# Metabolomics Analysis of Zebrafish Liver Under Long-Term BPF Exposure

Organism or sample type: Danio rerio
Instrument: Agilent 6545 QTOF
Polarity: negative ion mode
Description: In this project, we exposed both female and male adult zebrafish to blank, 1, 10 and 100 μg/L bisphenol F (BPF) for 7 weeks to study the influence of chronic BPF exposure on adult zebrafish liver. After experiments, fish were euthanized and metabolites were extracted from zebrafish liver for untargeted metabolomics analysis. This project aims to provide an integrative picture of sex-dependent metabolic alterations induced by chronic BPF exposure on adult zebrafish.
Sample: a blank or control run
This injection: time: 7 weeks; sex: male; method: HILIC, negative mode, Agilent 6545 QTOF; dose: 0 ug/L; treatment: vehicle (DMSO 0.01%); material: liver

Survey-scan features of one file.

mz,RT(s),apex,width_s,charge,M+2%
378.2,61,3.7e3,6,1,-
857.5,61,1.9e3,7,1,25
695.6,61,1.8e3,3,1,-
697.3,61,1.8e3,5,1,-
855.5,61,1.5e3,7,1,-
713.6,61,1.2e3,4,1,-
685.5,61,8.5e2,5,1,-
221.1,61,6.5e2,7,-,-
667.5,61,6.3e2,10,-,-
555.3,61,6.2e2,5,-,-
440.2,61,5.3e2,5,-,-
299.3,61,5.3e2,5,-,-
143.1,61,4.7e2,14,-,-
621.4,61,4.5e2,6,-,-
424.2,61,4.0e2,5,-,-
344.2,61,3.7e2,5,-,-
810.5,61,3.7e2,6,-,-
283.3,62,1.3e6,6,1,1
293.2,62,3.6e4,7,1,2
357.3,62,2.1e4,6,1,2
374.2,62,1.8e4,7,1,-
790.5,62,1.6e4,6,1,13
336.3,62,1.2e4,6,1,-
788.5,62,7.0e3,6,1,-
786.5,62,4.3e3,6,1,-
715.6,62,3.9e3,5,1,-
393.3,62,3.0e3,5,1,16
613.5,62,2.9e3,5,1,-
311.3,62,2.5e3,7,1,-
401.3,62,1.7e3,6,1,-
269.2,62,1.7e3,8,1,-
816.6,62,1.6e3,7,1,-
241.2,62,1.3e3,8,-,-
395.3,62,1.0e3,4,-,-
513.3,62,9.0e2,7,-,-
641.6,62,9.0e2,5,-,-
365.2,62,7.4e2,6,-,-
436.2,62,6.6e2,10,-,-
837.5,62,6.4e2,9,1,-
822.6,62,6.2e2,3,-,-
